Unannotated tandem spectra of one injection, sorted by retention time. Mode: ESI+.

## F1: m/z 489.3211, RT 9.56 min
Mass;RA
133.0866;5.9
144.0753;5.1
333.1908;5.8
481.2578;4.2
489.3210;100.0

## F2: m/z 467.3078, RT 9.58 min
Mass;RA
133.0845;7.0
333.1843;5.7
464.2901;6.5
467.3047;100.0

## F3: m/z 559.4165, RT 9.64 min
Mass;RA
559.4146;100.0

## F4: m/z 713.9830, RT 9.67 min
Mass;RA
117.0928;61.3
144.0780;67.8
166.0885;54.2
177.1094;100.0
232.1222;61.8
333.1898;53.3

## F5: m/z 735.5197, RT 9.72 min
Mass;RA
735.5196;100.0

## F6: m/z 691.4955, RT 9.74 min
Mass;RA
650.4169;1.7
691.4937;100.0

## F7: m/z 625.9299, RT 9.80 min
Mass;RA
133.0856;70.5
144.0748;58.5
166.0878;50.2
177.1117;50.9
188.1008;22.1
221.1360;28.3
283.2614;100.0
284.2712;27.2
333.1872;32.9
613.3373;31.1

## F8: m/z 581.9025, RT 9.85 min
Mass;RA
133.0851;31.7
144.0761;12.7
155.0993;10.7
177.1087;27.2
188.1010;11.1
283.2609;100.0
284.2687;25.2
333.1886;19.7
377.2097;17.0
421.2387;11.2

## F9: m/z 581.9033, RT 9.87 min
Mass;RA
124.0814;35.3
133.0868;100.0
144.0744;54.9
166.0862;57.3
177.1104;73.9
283.2603;81.0
284.2659;55.5
333.1896;45.1
377.2099;32.1

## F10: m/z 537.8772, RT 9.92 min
Mass;RA
133.0869;39.2
144.0766;100.0
166.0902;39.0
177.1114;47.7
188.1019;40.0
283.2574;31.2
375.2008;27.9
377.2149;48.1
421.2358;32.3
485.3464;29.2

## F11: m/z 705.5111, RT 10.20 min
Mass;RA
703.4857;2.4
705.5099;100.0

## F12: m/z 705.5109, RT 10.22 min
Mass;RA
705.5122;100.0

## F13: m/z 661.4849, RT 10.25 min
Mass;RA
661.4854;100.0

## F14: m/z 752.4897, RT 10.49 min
Mass;RA
133.0842;5.2
144.0754;8.5
177.1110;5.6
752.4871;100.0

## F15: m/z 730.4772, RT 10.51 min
Mass;RA
133.0816;4.4
144.0751;9.3
166.0875;9.3
177.1098;9.9
210.1153;5.0
331.1674;5.0
378.2043;4.7
728.5070;4.8
730.4716;100.0

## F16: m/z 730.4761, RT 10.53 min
Mass;RA
133.0857;11.4
144.0736;6.4
166.0880;3.3
177.1131;5.5
210.1151;4.5
463.2480;3.3
728.4910;3.6
730.4746;100.0

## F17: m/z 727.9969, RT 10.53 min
Mass;RA
133.0844;77.5
144.0764;100.0
166.0917;70.8
188.1013;71.7
221.1391;77.5
727.9972;45.4

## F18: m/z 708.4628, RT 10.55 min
Mass;RA
122.0644;2.8
133.0851;7.4
144.0776;4.0
177.1118;3.6
333.1849;2.4
377.2145;2.7
708.4631;100.0

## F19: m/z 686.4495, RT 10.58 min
Mass;RA
133.0863;2.8
134.0902;2.2
144.0757;2.9
166.0923;2.2
177.1087;4.2
188.1017;2.4
333.1887;2.0
377.2184;2.3
684.4501;2.5
686.4498;100.0

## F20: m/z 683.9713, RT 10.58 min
Mass;RA
122.0643;43.0
133.0866;100.0
144.0764;80.7
166.0887;76.4
177.1096;97.6
188.1034;48.4
210.1149;33.9
333.1870;34.4
377.2167;35.6
657.3721;36.7

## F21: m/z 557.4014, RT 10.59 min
Mass;RA
555.4238;13.1
557.4006;100.0

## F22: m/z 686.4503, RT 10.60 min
Mass;RA
133.0875;3.4
144.0807;4.3
166.0873;2.7
177.1094;2.7
188.1087;2.6
221.1346;3.7
377.2099;2.5
378.2088;3.0
421.2308;3.4
686.4489;100.0

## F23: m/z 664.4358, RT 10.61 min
Mass;RA
133.0877;3.3
144.0754;5.2
166.0909;3.2
177.1118;2.7
188.1024;1.8
333.1842;1.8
375.2004;1.7
377.2097;2.1
421.2411;2.4
664.4366;100.0

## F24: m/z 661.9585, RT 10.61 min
Mass;RA
133.0853;86.7
144.0762;100.0
166.0891;54.5
177.1128;32.8
188.1009;59.8
333.1857;83.0
377.2142;31.6
419.2077;30.5
421.2450;42.1
513.3703;27.8

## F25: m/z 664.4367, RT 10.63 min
Mass;RA
133.0859;6.5
144.0737;4.2
166.0881;2.6
177.1123;2.6
188.1035;2.4
210.1146;1.9
221.1374;2.3
333.1872;3.5
421.2400;3.1
664.4353;100.0

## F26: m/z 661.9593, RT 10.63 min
Mass;RA
133.0864;39.1
144.0749;39.8
166.0883;27.1
177.1122;21.1
188.1029;20.3
221.1375;13.6
333.1850;13.5
377.2144;15.0
613.3364;11.6
659.4684;100.0

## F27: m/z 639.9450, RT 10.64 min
Mass;RA
133.0850;100.0
144.0758;68.5
166.0900;40.1
177.1099;74.1
178.1119;32.9
188.1018;39.6
210.1147;29.5
349.1773;24.5
377.2136;39.1
421.2383;27.2

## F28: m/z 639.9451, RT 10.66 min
Mass;RA
133.0862;77.1
144.0765;84.4
166.0890;50.7
177.1115;100.0
188.1010;48.2
210.1135;28.6
221.1360;36.8
333.1870;36.5
377.2128;31.2
421.2410;25.2

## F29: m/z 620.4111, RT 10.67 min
Mass;RA
133.0859;4.3
144.0768;5.3
166.0933;4.4
177.1116;4.3
333.1842;2.0
617.4488;2.7
620.4095;100.0

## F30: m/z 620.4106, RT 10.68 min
Mass;RA
133.0861;2.9
144.0755;3.1
166.0887;2.4
177.1105;2.8
188.0987;1.4
221.1390;1.6
333.1893;1.9
569.3112;1.7
617.4575;2.1
620.4101;100.0

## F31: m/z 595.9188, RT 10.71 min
Mass;RA
133.0845;100.0
144.0752;48.1
166.0883;69.7
177.1115;72.9
188.1027;30.6
221.1361;50.5
333.1862;31.2
377.2173;31.7
378.2167;26.2
421.2435;36.2

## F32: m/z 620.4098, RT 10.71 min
Mass;RA
133.0849;4.2
144.0768;4.6
166.0869;4.7
221.1370;3.6
377.2131;3.0
618.4579;2.4
620.4073;100.0

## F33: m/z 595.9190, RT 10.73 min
Mass;RA
133.0858;100.0
144.0750;39.0
166.0890;56.0
177.1135;61.9
188.1016;26.0
221.1403;35.9
333.1858;51.8
377.2155;57.0
399.2634;25.1
543.3766;24.7

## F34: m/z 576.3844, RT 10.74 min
Mass;RA
133.0858;3.7
144.0747;5.9
166.0912;4.1
177.1097;3.1
221.1382;2.3
376.2006;1.9
421.2399;1.9
499.3411;1.7
569.3124;2.0
576.3841;100.0

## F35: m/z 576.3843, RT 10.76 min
Mass;RA
133.0853;5.1
144.0767;6.3
166.0879;4.4
177.1113;5.6
221.1413;2.5
377.2145;2.6
419.2287;2.3
421.2373;2.4
569.3101;2.9
576.3842;100.0

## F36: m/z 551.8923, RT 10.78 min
Mass;RA
102.0658;24.7
133.0863;49.3
144.0774;29.0
166.0912;52.5
177.1131;100.0
188.1004;22.4
221.1360;21.5
333.1856;22.1
377.2099;28.2
421.2465;22.2

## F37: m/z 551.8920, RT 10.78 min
Mass;RA
133.0855;98.6
144.0770;61.0
166.0878;55.0
177.1123;100.0
188.1016;32.7
210.1080;26.4
331.1829;28.2
377.2142;29.5
421.2412;29.3
525.2846;33.3

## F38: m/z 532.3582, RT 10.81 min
Mass;RA
133.0884;6.4
144.0758;2.9
166.0894;2.1
177.1108;4.5
305.1512;2.5
333.1859;2.2
377.2099;3.0
481.2538;2.5
525.2823;2.8
532.3563;100.0

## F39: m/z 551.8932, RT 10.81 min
Mass;RA
133.0842;100.0
144.0749;31.3
177.1104;34.8
221.1353;34.8
481.2628;30.5
513.3715;36.6

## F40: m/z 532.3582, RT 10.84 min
Mass;RA
133.0860;4.7
144.0746;4.3
166.0902;4.1
177.1113;4.3
221.1409;2.7
333.1846;3.0
377.2155;3.9
525.2796;3.0
529.3693;2.0
532.3560;100.0

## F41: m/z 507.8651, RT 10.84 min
Mass;RA
133.0845;72.0
144.0748;38.9
166.0871;100.0
177.1122;82.6
188.0973;40.6
481.2612;45.0

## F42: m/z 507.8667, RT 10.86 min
Mass;RA
133.0878;94.4
144.0776;100.0
166.0897;55.1
177.1153;61.3
210.1143;40.2
221.1378;41.4
333.1837;45.3
377.2177;32.1
463.2556;35.3
481.2628;33.3

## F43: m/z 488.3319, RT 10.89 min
Mass;RA
133.0874;11.4
177.1134;6.6
377.2174;5.7
421.2346;6.0
488.3298;100.0

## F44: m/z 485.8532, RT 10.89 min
Mass;RA
133.0834;100.0
166.0878;54.4
333.1927;52.5
481.2630;88.5
483.3568;63.6

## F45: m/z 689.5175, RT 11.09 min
Mass;RA
689.5151;100.0

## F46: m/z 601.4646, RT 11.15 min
Mass;RA
599.3265;1.5
601.4639;100.0

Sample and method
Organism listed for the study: Homo sapiens
Acquired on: maXis
Material: child mattress dust
Health: no asthma
Project: Mattress Dust
Keywords: asthma
